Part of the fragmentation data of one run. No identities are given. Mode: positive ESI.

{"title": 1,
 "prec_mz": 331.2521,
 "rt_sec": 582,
 "mass_to_charge": [331.251, 329.233, 117.089, 216.891, 128.977, 263.167, 116.075, 138.107, 240.305, 207.196, 139.127, 273.180, 273.206],
 "intensity": [100, 36, 33, 33, 31, 27, 26, 24, 24, 20, 19, 18, 5]}

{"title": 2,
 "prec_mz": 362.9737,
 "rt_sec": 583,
 "mass_to_charge": [361.319, 361.276, 158.983, 361.213, 193.109, 226.976, 361.188, 135.134, 291.196, 303.265, 163.144, 207.125, 163.089, 109.040, 205.144, 281.186, 90.984, 133.115, 159.982, 227.071, 338.401, 360.304, 137.075, 233.103, 337.154, 243.159, 251.150, 303.217],
 "intensity": [100, 40, 32, 31, 23, 22, 12, 12, 12, 12, 11, 11, 11, 10, 10, 10, 10, 10, 10, 10, 10, 10, 10, 10, 10, 10, 10, 10]}

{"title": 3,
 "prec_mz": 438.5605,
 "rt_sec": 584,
 "mass_to_charge": [151.089, 303.164, 233.130, 107.103, 123.096, 173.098, 151.169, 223.200, 169.166, 229.112, 436.310, 182.108, 264.011, 305.112, 371.267, 215.159, 315.119, 109.123, 149.021, 299.292, 123.136, 133.002, 233.261, 347.973, 406.426, 277.301, 122.999, 137.115],
 "intensity": [100, 92, 91, 87, 87, 85, 81, 81, 79, 79, 79, 77, 77, 77, 77, 75, 75, 74, 74, 74, 72, 72, 72, 72, 72, 70, 68, 68]}

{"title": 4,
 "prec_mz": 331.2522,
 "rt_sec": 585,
 "mass_to_charge": [331.250, 165.182, 252.793, 204.139, 117.087, 128.977, 282.171, 123.129, 143.094, 155.041, 177.106, 137.113, 273.190, 185.139, 301.151, 218.080, 162.144, 232.238, 329.244, 205.110, 288.300, 85.021, 131.038, 215.083, 240.293],
 "intensity": [100, 39, 33, 32, 31, 31, 31, 30, 30, 30, 30, 29, 29, 29, 29, 28, 27, 25, 24, 24, 24, 22, 22, 20, 11]}

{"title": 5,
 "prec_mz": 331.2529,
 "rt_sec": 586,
 "mass_to_charge": [331.250, 329.232, 162.149, 316.349, 162.109, 197.108, 229.136, 123.127, 133.112, 266.247, 213.187, 200.882, 233.234, 271.164, 189.189, 119.100, 268.297, 328.732, 286.346],
 "intensity": [100, 21, 16, 14, 12, 12, 12, 12, 12, 11, 11, 10, 10, 10, 10, 10, 10, 10, 8]}

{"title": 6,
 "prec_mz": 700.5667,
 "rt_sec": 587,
 "mass_to_charge": [226.984, 320.196, 362.980, 294.976, 401.357, 697.741, 645.962, 656.553, 589.423, 641.573, 698.537, 417.397, 697.562, 697.640, 195.060, 216.953, 276.220, 697.660, 544.344, 664.220, 413.287, 225.213, 390.281, 498.441, 379.251, 475.445, 158.987, 255.247],
 "intensity": [100, 67, 59, 38, 36, 30, 30, 30, 29, 29, 28, 28, 25, 25, 24, 24, 24, 24, 23, 23, 22, 22, 22, 22, 21, 21, 21, 21]}

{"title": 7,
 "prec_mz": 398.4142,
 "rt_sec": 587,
 "mass_to_charge": [280.344, 114.107, 281.341, 277.210, 135.132, 123.061, 172.196, 198.141, 216.101, 169.104, 88.984, 236.083, 133.108, 139.094, 266.320, 113.077, 119.103, 338.400, 115.109, 223.136, 343.265, 191.207, 385.256, 293.151, 307.189, 298.354, 365.277, 56.943],
 "intensity": [100, 73, 43, 32, 29, 28, 27, 26, 26, 26, 25, 25, 24, 24, 24, 24, 24, 23, 22, 22, 22, 21, 21, 21, 21, 20, 19, 18]}

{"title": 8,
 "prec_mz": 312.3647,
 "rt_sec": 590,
 "mass_to_charge": [312.363, 111.095, 255.192, 219.163, 191.130, 153.006, 109.088, 223.052, 237.132, 113.129, 147.135, 149.136, 186.116, 196.229, 281.249, 310.163, 127.093, 243.271, 142.990, 174.150, 247.151, 252.300, 256.099, 135.063, 195.115, 185.162, 289.955, 254.804],
 "intensity": [100, 40, 36, 32, 31, 28, 27, 27, 25, 24, 24, 24, 23, 23, 23, 23, 22, 22, 21, 21, 20, 20, 20, 19, 18, 17, 15, 13]}

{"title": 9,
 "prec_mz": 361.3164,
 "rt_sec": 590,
 "mass_to_charge": [158.983, 134.052, 226.977, 127.834, 109.076, 165.068, 345.209, 97.073, 122.991, 359.259, 187.141, 359.322, 209.109, 303.237, 313.150, 132.098, 205.110, 111.053, 359.288, 273.177, 235.126, 249.136, 275.189, 90.987, 275.230, 313.238, 271.190, 317.249],
 "intensity": [100, 49, 49, 48, 46, 46, 45, 43, 43, 43, 42, 41, 40, 39, 39, 38, 38, 37, 37, 36, 35, 35, 35, 33, 33, 32, 29, 29]}

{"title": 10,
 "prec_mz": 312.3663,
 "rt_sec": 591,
 "mass_to_charge": [312.365, 210.163, 99.093, 109.118, 151.167, 294.346, 112.127, 130.830, 250.186, 236.170, 95.098, 133.117, 137.075, 226.190, 116.120, 126.113, 183.087, 226.142, 213.164, 123.054, 268.290, 193.151, 155.984, 187.165, 235.159, 140.938, 309.851],
 "intensity": [100, 19, 18, 18, 18, 18, 16, 16, 16, 15, 14, 14, 14, 14, 14, 14, 14, 14, 13, 13, 12, 12, 11, 11, 9, 8, 4]}

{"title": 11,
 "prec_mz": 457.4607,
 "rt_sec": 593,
 "mass_to_charge": [457.455, 239.165, 315.228, 193.182, 209.149, 299.237, 127.126, 217.067, 115.088, 147.134, 273.157, 312.207, 399.390, 414.313, 169.112, 328.851, 331.257, 413.313, 111.021, 151.128, 307.264, 401.316, 123.056, 373.393, 437.457, 247.123, 391.281, 197.144],
 "intensity": [100, 28, 28, 25, 24, 24, 23, 23, 23, 21, 21, 21, 21, 21, 20, 20, 20, 20, 20, 20, 20, 20, 19, 19, 19, 19, 19, 18]}

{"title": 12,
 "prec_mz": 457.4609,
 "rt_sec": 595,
 "mass_to_charge": [457.459, 400.286, 393.264, 275.207, 216.946, 400.421, 401.378, 133.119, 153.067, 105.969, 150.155, 303.150, 319.266, 400.333, 187.095, 315.242, 325.209, 368.324, 139.164, 275.167, 387.377, 255.045, 250.145, 399.303, 253.246, 193.104, 291.213, 345.290],
 "intensity": [100, 68, 60, 52, 51, 51, 51, 50, 49, 48, 48, 48, 48, 48, 47, 47, 47, 47, 46, 46, 46, 44, 43, 43, 42, 41, 41, 41]}

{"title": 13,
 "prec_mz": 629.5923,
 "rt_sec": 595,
 "mass_to_charge": [627.580, 515.503, 627.513, 405.283, 191.154, 226.979, 267.167, 529.532, 530.532, 627.701, 561.525, 403.374, 626.553, 497.507, 351.241, 475.471, 529.594, 571.474, 539.474, 457.462, 609.819, 218.943, 361.082, 490.457, 185.134, 227.107, 534.879, 251.157],
 "intensity": [100, 85, 85, 76, 66, 65, 65, 65, 64, 64, 60, 56, 56, 53, 50, 50, 50, 48, 47, 46, 46, 45, 45, 45, 44, 44, 44, 43]}

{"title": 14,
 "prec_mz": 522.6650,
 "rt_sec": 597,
 "mass_to_charge": [522.666, 520.436, 519.435, 249.221, 193.216, 434.394, 176.178, 408.303, 401.298, 289.189, 253.107, 272.332, 520.621, 481.405, 520.650, 148.106, 412.269, 197.950, 457.394, 520.500, 520.566, 242.278, 392.416, 279.224, 322.232, 150.090, 237.218, 294.214],
 "intensity": [100, 6, 5, 5, 5, 5, 4, 4, 4, 4, 4, 4, 4, 4, 4, 4, 4, 4, 4, 4, 4, 4, 4, 4, 4, 3, 3, 3]}

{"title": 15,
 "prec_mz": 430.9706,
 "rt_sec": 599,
 "mass_to_charge": [158.982, 226.978, 429.367, 361.260, 372.322, 319.220, 429.374, 429.425, 181.185, 279.243, 90.986, 207.153, 261.140, 415.350, 429.310, 125.154, 221.174, 371.340, 191.129, 243.146, 312.326, 347.262, 143.101, 171.082, 391.258, 429.347, 294.203, 192.196],
 "intensity": [100, 68, 38, 25, 24, 23, 22, 22, 22, 22, 21, 21, 20, 20, 20, 20, 20, 20, 19, 19, 19, 19, 18, 18, 18, 18, 18, 17]}

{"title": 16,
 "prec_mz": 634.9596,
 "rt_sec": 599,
 "mass_to_charge": [226.981, 158.984, 362.977, 633.436, 631.566, 631.632, 140.166, 323.222, 430.980, 155.123, 172.127, 176.109, 567.403, 603.617, 273.137, 568.433, 254.143, 447.337, 534.511, 133.104, 163.094, 364.187, 381.275, 173.155, 253.199, 293.252, 517.574, 569.520],
 "intensity": [100, 36, 22, 15, 14, 14, 12, 12, 12, 11, 11, 11, 10, 10, 10, 10, 10, 10, 10, 10, 10, 10, 10, 9, 9, 9, 9, 9]}

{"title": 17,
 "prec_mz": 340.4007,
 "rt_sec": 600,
 "mass_to_charge": [340.401, 102.105, 97.114, 111.096, 121.114, 137.116, 213.230, 130.148, 165.182, 169.112, 181.003, 213.143, 270.329, 147.134, 114.104, 251.150, 338.393, 116.122, 119.101, 257.298, 113.005, 125.114, 309.315, 144.156, 151.091, 117.124, 163.162, 175.099],
 "intensity": [100, 33, 14, 11, 7, 7, 7, 7, 7, 7, 7, 6, 6, 6, 6, 6, 6, 6, 6, 6, 6, 6, 6, 5, 5, 5, 5, 5]}

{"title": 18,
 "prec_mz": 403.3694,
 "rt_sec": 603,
 "mass_to_charge": [123.059, 317.257, 401.349, 401.256, 401.279, 249.171, 316.208, 135.133, 167.126, 233.141, 331.241, 234.230, 347.235, 151.166, 314.360, 120.097, 149.040, 275.181, 315.210, 105.081, 263.232, 345.235, 163.131, 271.076, 177.060, 247.196, 264.238, 283.293],
 "intensity": [100, 80, 69, 60, 60, 53, 52, 48, 45, 45, 45, 44, 44, 43, 43, 42, 42, 41, 41, 40, 40, 40, 39, 39, 38, 38, 38, 38]}

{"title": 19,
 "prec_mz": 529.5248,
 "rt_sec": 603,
 "mass_to_charge": [527.500, 527.328, 527.295, 459.477, 527.390, 275.191, 137.147, 263.195, 319.149, 445.713, 526.907, 195.122, 391.383, 421.306, 231.133, 165.120, 359.329, 495.874, 363.154, 419.375, 355.079, 526.427, 120.065, 151.161, 218.913, 233.247, 279.184, 305.251],
 "intensity": [100, 28, 26, 22, 22, 21, 20, 18, 17, 17, 17, 17, 17, 17, 16, 16, 16, 16, 15, 15, 15, 15, 14, 14, 14, 14, 14, 14]}

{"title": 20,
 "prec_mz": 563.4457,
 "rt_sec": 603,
 "mass_to_charge": [226.977, 561.514, 561.479, 282.351, 561.426, 561.380, 561.440, 158.979, 520.635, 560.501, 561.576, 521.635, 560.443, 109.119, 311.216, 411.287, 336.255, 150.140, 167.201, 502.454, 133.075, 349.929, 560.565, 127.078, 298.250, 325.126, 125.122, 237.252],
 "intensity": [100, 46, 36, 33, 27, 25, 19, 17, 17, 15, 15, 15, 13, 12, 12, 12, 12, 11, 11, 11, 11, 11, 11, 11, 11, 11, 11, 11]}

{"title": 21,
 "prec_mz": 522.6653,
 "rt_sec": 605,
 "mass_to_charge": [319.215, 480.559, 520.368, 520.454, 520.337, 481.554, 293.166, 252.894, 519.895, 275.115, 391.270, 240.183, 335.203, 228.240, 344.187, 268.320, 271.331, 342.141, 123.125, 307.194, 507.586, 137.113, 293.094, 320.881, 353.290, 407.354, 485.386, 506.609],
 "intensity": [100, 82, 66, 64, 62, 56, 52, 50, 49, 47, 47, 45, 43, 42, 42, 41, 41, 41, 40, 40, 39, 37, 37, 37, 37, 37, 37, 37]}

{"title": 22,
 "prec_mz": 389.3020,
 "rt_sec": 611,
 "mass_to_charge": [389.303, 387.337, 149.043, 331.227, 283.185, 165.116, 247.163, 387.283, 125.038, 277.174, 331.317, 231.226, 345.279, 127.126, 221.138, 333.251, 194.151, 207.122, 275.154, 324.189, 139.061, 195.090, 251.286, 166.107, 287.196, 321.197, 205.141, 179.096],
 "intensity": [100, 12, 9, 8, 7, 6, 6, 6, 6, 6, 6, 6, 5, 5, 5, 5, 5, 5, 5, 5, 5, 5, 5, 5, 5, 5, 5, 5]}

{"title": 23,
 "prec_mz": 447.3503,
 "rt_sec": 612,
 "mass_to_charge": [447.352, 445.423, 445.344, 107.978, 445.390, 445.307, 385.355, 387.333, 144.091, 149.053, 430.330, 409.816, 441.936, 200.171, 237.172, 391.376, 181.106, 205.117, 305.206, 347.294, 429.338, 377.208, 158.985, 291.159, 343.226, 347.261, 123.094, 150.043],
 "intensity": [100, 25, 12, 11, 11, 10, 10, 9, 8, 8, 8, 8, 8, 7, 7, 7, 7, 7, 7, 7, 7, 7, 6, 6, 6, 6, 6, 6]}

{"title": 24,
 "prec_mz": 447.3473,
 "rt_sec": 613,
 "mass_to_charge": [447.351, 445.419, 445.341, 445.392, 389.327, 399.283, 445.300, 277.185, 363.215, 401.315, 319.234, 401.346, 389.401, 263.194, 278.230, 371.294, 174.039, 445.105, 235.167, 319.273, 111.019, 164.104, 381.142, 149.113, 193.104, 289.294, 293.178, 377.286],
 "intensity": [100, 22, 17, 14, 13, 11, 10, 9, 9, 9, 9, 9, 8, 8, 7, 7, 7, 7, 7, 7, 7, 7, 7, 7, 7, 7, 7, 7]}

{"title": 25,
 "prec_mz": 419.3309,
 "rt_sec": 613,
 "mass_to_charge": [419.328, 361.286, 289.230, 417.420, 417.354, 155.091, 229.187, 363.298, 371.288, 119.101, 125.152, 264.201, 293.180, 359.232, 165.113, 169.068, 341.193, 99.097, 305.174, 330.236, 365.247, 241.074, 269.168, 374.426, 375.255, 403.218, 158.982, 301.195],
 "intensity": [100, 23, 22, 22, 21, 20, 19, 18, 18, 17, 17, 17, 17, 17, 16, 16, 16, 16, 16, 16, 16, 15, 15, 15, 15, 15, 15, 15]}

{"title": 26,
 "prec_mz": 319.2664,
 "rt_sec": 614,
 "mass_to_charge": [319.263, 280.296, 134.116, 150.114, 123.096, 68.949, 184.909, 261.181, 251.160, 260.189, 255.249, 260.041],
 "intensity": [100, 98, 86, 84, 78, 75, 73, 71, 61, 55, 53, 47]}

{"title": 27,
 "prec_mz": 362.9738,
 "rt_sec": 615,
 "mass_to_charge": [361.326, 158.987, 361.279, 226.980, 223.134, 123.060, 301.199, 307.257, 322.225, 360.319, 271.204, 232.137, 120.072, 235.163, 249.142, 262.299, 193.112, 275.170, 304.177, 153.066, 163.171, 305.249, 173.088, 268.335, 273.183, 275.273, 302.226, 360.270],
 "intensity": [100, 49, 37, 33, 17, 13, 13, 12, 12, 11, 11, 11, 11, 10, 10, 10, 10, 10, 10, 9, 9, 9, 9, 9, 9, 9, 9, 9]}

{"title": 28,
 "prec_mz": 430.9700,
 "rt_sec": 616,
 "mass_to_charge": [158.985, 429.386, 161.041, 428.375, 111.051, 309.325, 148.957, 204.178, 231.197, 365.220, 90.986, 94.075, 361.309, 375.307, 387.298, 393.267, 147.102, 226.984, 250.302, 206.065, 291.229, 311.334, 373.429, 158.953, 177.137, 165.125, 275.229, 389.389],
 "intensity": [100, 36, 25, 23, 21, 19, 18, 17, 16, 16, 16, 16, 16, 16, 16, 16, 15, 15, 15, 15, 15, 15, 15, 14, 14, 14, 14, 14]}

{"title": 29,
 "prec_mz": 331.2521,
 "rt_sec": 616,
 "mass_to_charge": [331.252, 199.040, 268.302, 190.196, 91.064, 273.222, 273.187, 263.163, 93.079, 123.101, 196.138, 329.251, 178.164, 218.149, 211.098, 329.305, 111.959, 300.173, 133.079, 181.857, 232.243, 247.269, 150.106, 263.218],
 "intensity": [100, 20, 18, 17, 17, 16, 15, 14, 14, 14, 12, 12, 12, 12, 12, 11, 10, 10, 8, 8, 8, 7, 6, 6]}

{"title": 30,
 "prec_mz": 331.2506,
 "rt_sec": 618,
 "mass_to_charge": [195.078, 229.135, 123.098, 240.292, 256.313, 178.114, 237.885, 329.223, 230.148, 293.341, 263.149, 275.152, 110.121, 147.052, 326.704, 125.076, 254.062, 213.104, 176.177, 205.097, 245.101],
 "intensity": [100, 84, 76, 71, 69, 67, 67, 62, 60, 60, 59, 59, 57, 57, 57, 55, 55, 47, 33, 31, 26]}

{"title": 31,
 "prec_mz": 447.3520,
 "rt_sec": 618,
 "mass_to_charge": [445.414, 445.346, 445.378, 385.273, 151.179, 347.751, 158.984, 358.290, 316.244, 259.061, 404.318, 247.112, 389.247, 441.266, 137.114, 175.052, 309.202, 400.306, 226.964, 305.186, 207.129, 223.122, 401.290, 130.980, 137.145, 163.098, 175.130, 316.212],
 "intensity": [100, 75, 71, 38, 35, 35, 34, 32, 31, 29, 29, 29, 29, 29, 28, 28, 28, 28, 28, 28, 27, 27, 27, 26, 26, 26, 26, 26]}

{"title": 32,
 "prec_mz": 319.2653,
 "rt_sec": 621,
 "mass_to_charge": [319.266, 304.048, 149.173, 112.086, 164.129, 233.139, 261.176, 184.907, 291.206, 317.219, 249.138, 317.192, 173.112, 231.177, 317.256, 185.003],
 "intensity": [100, 73, 70, 66, 66, 66, 63, 57, 55, 55, 49, 48, 46, 34, 33, 12]}

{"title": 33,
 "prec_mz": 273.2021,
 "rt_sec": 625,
 "mass_to_charge": [211.895, 185.158, 172.140, 218.221, 217.175, 249.894],
 "intensity": [100, 95, 92, 92, 84, 35]}

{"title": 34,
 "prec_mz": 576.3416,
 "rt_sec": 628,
 "mass_to_charge": [535.295, 537.297, 536.299, 538.295, 574.541, 573.540, 573.462, 473.482, 539.307, 256.286, 519.260, 254.308, 573.555, 270.201, 521.254, 536.628, 511.493, 573.330, 333.209, 172.136, 515.420, 513.480, 161.115, 563.436, 293.200, 377.273, 435.363, 457.256],
 "intensity": [100, 82, 59, 19, 17, 12, 12, 10, 10, 9, 9, 8, 8, 7, 7, 7, 7, 7, 6, 6, 6, 6, 6, 6, 6, 6, 6, 6]}

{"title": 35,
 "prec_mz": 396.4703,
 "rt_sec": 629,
 "mass_to_charge": [284.324, 172.185, 298.330, 342.386, 155.083, 155.143, 163.129, 212.164, 125.106, 144.150, 236.200, 109.107, 211.038, 353.248, 206.180, 209.100, 337.230, 283.221, 123.053, 163.165, 228.217, 394.303, 123.125, 138.103, 173.153, 215.123, 321.223, 328.083],
 "intensity": [100, 46, 32, 24, 22, 22, 22, 20, 19, 18, 18, 17, 17, 17, 17, 17, 17, 16, 16, 16, 16, 16, 15, 15, 15, 15, 15, 15]}

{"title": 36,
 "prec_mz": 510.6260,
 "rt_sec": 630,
 "mass_to_charge": [508.397, 508.612, 286.343, 507.394, 254.316, 256.295, 258.309, 268.331, 458.928, 320.902, 489.389, 155.089, 197.109, 208.127, 226.988, 361.247, 111.137, 240.294, 266.996, 121.121, 325.235, 269.336, 381.307, 284.322, 450.304, 502.545, 221.163, 106.957],
 "intensity": [100, 70, 66, 56, 40, 33, 26, 22, 21, 20, 19, 19, 19, 19, 19, 19, 18, 18, 18, 18, 17, 17, 17, 16, 16, 16, 16, 16]}

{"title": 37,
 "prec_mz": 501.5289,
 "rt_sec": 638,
 "mass_to_charge": [158.991, 499.535, 226.988, 498.662, 445.400, 415.456, 499.360, 499.431, 177.886, 429.371, 499.473, 383.323, 433.362, 124.105, 278.957, 435.314, 461.281, 348.368, 231.173, 371.268, 447.370, 155.095, 159.014, 413.295, 441.435, 498.521, 441.399, 219.246],
 "intensity": [100, 68, 50, 39, 28, 25, 24, 22, 21, 19, 19, 17, 17, 17, 17, 16, 16, 16, 15, 15, 15, 15, 15, 15, 15, 15, 15, 14]}

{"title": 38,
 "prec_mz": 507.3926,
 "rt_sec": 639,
 "mass_to_charge": [505.421, 256.309, 504.607, 504.391, 505.608, 504.493, 505.364, 228.273, 475.897, 226.991, 365.306, 196.246, 284.337, 505.517, 504.564, 490.444, 279.167, 181.116, 149.154, 182.114, 393.314, 205.117, 371.233, 476.375, 219.243, 392.395, 192.196, 236.732],
 "intensity": [100, 50, 25, 21, 19, 19, 17, 17, 17, 16, 16, 16, 16, 16, 14, 13, 13, 12, 12, 12, 12, 12, 12, 12, 11, 11, 11, 11]}

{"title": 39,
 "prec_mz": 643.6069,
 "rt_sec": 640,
 "mass_to_charge": [641.647, 641.543, 177.118, 283.314, 640.636, 583.597, 157.132, 362.993, 165.077, 271.209, 393.334, 640.528, 358.780, 487.438, 366.361, 137.156, 438.365, 189.088, 277.218, 226.992, 324.986, 492.024, 143.070, 498.481, 515.377, 197.019, 249.191, 273.255],
 "intensity": [100, 55, 45, 42, 40, 35, 28, 26, 25, 23, 23, 23, 22, 22, 22, 22, 21, 20, 20, 20, 20, 20, 19, 19, 19, 19, 19, 19]}

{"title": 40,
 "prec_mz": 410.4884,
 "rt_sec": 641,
 "mass_to_charge": [158.180, 271.196, 408.300, 273.180, 293.222, 205.106, 286.171, 174.156, 186.212, 292.758, 217.145, 180.127, 184.914, 107.995, 123.059, 111.135, 125.037, 280.342, 351.223, 208.165, 172.139, 307.240, 353.289, 335.242, 321.343, 97.077, 275.161, 283.162],
 "intensity": [100, 94, 78, 76, 76, 72, 71, 66, 66, 66, 65, 62, 62, 59, 59, 57, 57, 57, 57, 54, 53, 53, 53, 51, 50, 49, 49, 49]}

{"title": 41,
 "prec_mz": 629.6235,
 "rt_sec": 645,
 "mass_to_charge": [629.623, 627.606, 626.601, 115.093, 572.583, 362.971, 626.570, 226.981, 385.374, 430.969, 186.146, 245.932, 586.517, 195.134, 216.164, 123.131, 215.188, 320.270, 626.489, 536.349, 193.171, 231.150, 354.932, 617.640, 627.451, 214.103, 251.232, 291.268],
 "intensity": [100, 91, 25, 22, 22, 21, 20, 19, 16, 16, 16, 16, 16, 15, 15, 15, 15, 15, 15, 15, 14, 14, 14, 14, 14, 14, 14, 14]}

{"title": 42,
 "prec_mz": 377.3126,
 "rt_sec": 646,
 "mass_to_charge": [375.298, 377.315, 263.193, 333.257, 123.054, 97.076, 123.133, 219.089, 158.979, 229.151, 235.152, 308.193, 257.196, 111.092, 123.096, 107.103, 149.077, 100.058, 204.202, 357.250, 121.117, 273.170, 279.194, 154.073, 205.144, 199.066, 331.234, 179.131],
 "intensity": [100, 98, 93, 58, 54, 49, 46, 46, 44, 44, 44, 43, 42, 41, 40, 39, 38, 37, 37, 36, 35, 35, 35, 34, 34, 33, 33, 32]}

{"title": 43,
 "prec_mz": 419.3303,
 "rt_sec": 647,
 "mass_to_charge": [419.329, 417.239, 417.338, 305.244, 417.306, 349.196, 239.122, 417.400, 416.345, 333.265, 334.255, 87.070, 141.148, 400.334, 218.121, 351.246, 323.233, 126.113, 193.107, 361.242, 144.077, 190.112, 293.160, 331.261, 401.358, 275.197, 331.328, 356.269],
 "intensity": [100, 29, 29, 28, 25, 19, 18, 16, 15, 15, 15, 15, 15, 15, 14, 14, 14, 13, 13, 13, 12, 12, 12, 12, 12, 12, 12, 12]}

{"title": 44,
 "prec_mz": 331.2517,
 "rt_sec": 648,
 "mass_to_charge": [331.250, 157.072, 175.059, 93.080, 208.220, 192.160, 268.290, 203.134, 240.296, 243.103, 127.070, 189.035, 199.153, 123.050, 216.153, 218.215, 288.239, 190.181, 197.900, 263.196, 329.241, 312.224, 111.059, 288.306, 125.038, 173.987, 273.996, 208.919],
 "intensity": [100, 13, 13, 12, 11, 11, 11, 10, 10, 10, 10, 9, 9, 9, 9, 9, 9, 9, 9, 9, 9, 8, 8, 8, 7, 7, 2, 1]}

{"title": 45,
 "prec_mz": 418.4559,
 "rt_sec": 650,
 "mass_to_charge": [293.177, 249.142, 193.102, 331.355, 401.360, 247.189, 361.277, 362.222, 345.227, 230.144, 293.207, 319.312, 217.181, 360.277, 373.303, 136.133, 291.280, 315.196, 135.092, 149.111, 279.167, 416.341, 289.213, 321.190, 251.150, 123.131, 158.982, 162.111],
 "intensity": [100, 89, 85, 73, 72, 67, 67, 67, 66, 65, 62, 62, 60, 60, 60, 58, 58, 58, 57, 57, 57, 57, 56, 54, 53, 52, 51, 51]}

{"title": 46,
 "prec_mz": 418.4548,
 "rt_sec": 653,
 "mass_to_charge": [293.171, 401.386, 401.353, 319.263, 359.259, 254.166, 249.217, 361.267, 221.135, 358.279, 193.107, 373.348, 229.133, 251.217, 390.282, 317.136, 376.389, 233.152, 207.161, 237.147, 359.356, 191.091, 263.198, 361.204, 129.996, 199.120, 169.070, 197.156],
 "intensity": [100, 90, 87, 85, 71, 69, 63, 62, 61, 61, 58, 58, 57, 57, 56, 54, 54, 52, 51, 51, 51, 50, 50, 50, 49, 49, 48, 47]}

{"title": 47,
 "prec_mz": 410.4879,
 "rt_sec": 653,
 "mass_to_charge": [410.490, 158.175, 159.176, 408.467, 121.121, 155.128, 225.134, 391.301, 90.991, 298.146, 164.097, 253.170, 408.370, 123.055, 149.104, 335.384, 363.223, 221.109, 371.211, 374.276, 392.479, 135.129, 138.156, 158.047, 280.336, 123.098, 219.163, 203.063],
 "intensity": [100, 35, 34, 27, 25, 23, 20, 19, 19, 19, 18, 18, 18, 18, 18, 18, 17, 16, 16, 16, 16, 16, 16, 16, 16, 16, 16, 15]}

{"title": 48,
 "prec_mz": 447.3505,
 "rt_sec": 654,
 "mass_to_charge": [447.351, 445.421, 445.389, 319.270, 259.063, 445.253, 445.331, 385.066, 192.107, 274.132, 158.985, 320.224, 337.410, 107.978, 97.076, 91.985, 119.099, 169.073, 179.080, 209.106, 315.677, 353.101, 217.149, 275.095, 197.097, 425.751, 139.094, 167.130],
 "intensity": [100, 46, 32, 18, 16, 15, 13, 11, 11, 10, 10, 10, 10, 10, 9, 9, 9, 9, 9, 9, 9, 9, 9, 9, 9, 9, 8, 8]}

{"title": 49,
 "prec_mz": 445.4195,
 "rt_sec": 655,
 "mass_to_charge": [443.404, 445.414, 307.191, 175.059, 158.983, 399.299, 389.290, 399.291, 443.359, 389.355, 133.002, 241.764, 235.162, 417.324, 443.464, 193.110, 385.366, 150.949, 223.125, 243.966, 327.254, 345.231, 387.314, 407.221, 407.281, 235.116, 259.055, 337.212],
 "intensity": [100, 94, 82, 76, 69, 43, 42, 38, 37, 35, 34, 31, 30, 30, 30, 28, 26, 26, 26, 26, 26, 25, 25, 25, 25, 24, 24, 24]}

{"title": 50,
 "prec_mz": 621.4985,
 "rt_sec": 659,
 "mass_to_charge": [621.497, 619.485, 619.533, 158.980, 619.555, 618.561, 191.066, 224.123, 377.313, 253.186, 282.165, 524.307, 275.195, 431.847, 401.338, 505.407, 319.190, 351.224, 249.192, 262.957, 532.538, 167.130, 271.007, 561.459, 390.357, 489.450, 441.446, 520.295],
 "intensity": [100, 33, 22, 17, 16, 15, 14, 13, 13, 12, 12, 12, 12, 12, 12, 12, 12, 12, 11, 11, 11, 11, 11, 11, 11, 11, 11, 11]}

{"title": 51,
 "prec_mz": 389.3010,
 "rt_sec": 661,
 "mass_to_charge": [387.299, 387.246, 125.087, 195.102, 151.177, 161.140, 345.293, 296.205, 152.108, 235.161, 287.196, 289.190, 296.249, 123.135, 193.113, 289.241, 148.017, 303.301, 51.934, 332.272, 341.166, 277.220, 323.199, 324.277, 366.301, 167.040, 322.305, 123.060],
 "intensity": [100, 53, 48, 46, 37, 36, 36, 32, 31, 31, 31, 31, 31, 31, 31, 31, 30, 30, 29, 29, 29, 29, 29, 29, 29, 28, 28, 27]}

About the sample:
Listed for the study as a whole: Acropora, Porites
Acquired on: maXis
Material: coral or algae tissue disc
Transect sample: E
Setting: Starbuck island
Extract: 70% methanol
Method: maXis qTOF positive mode
Project: Southern Line Islands Coral Interactions metabolome
Repository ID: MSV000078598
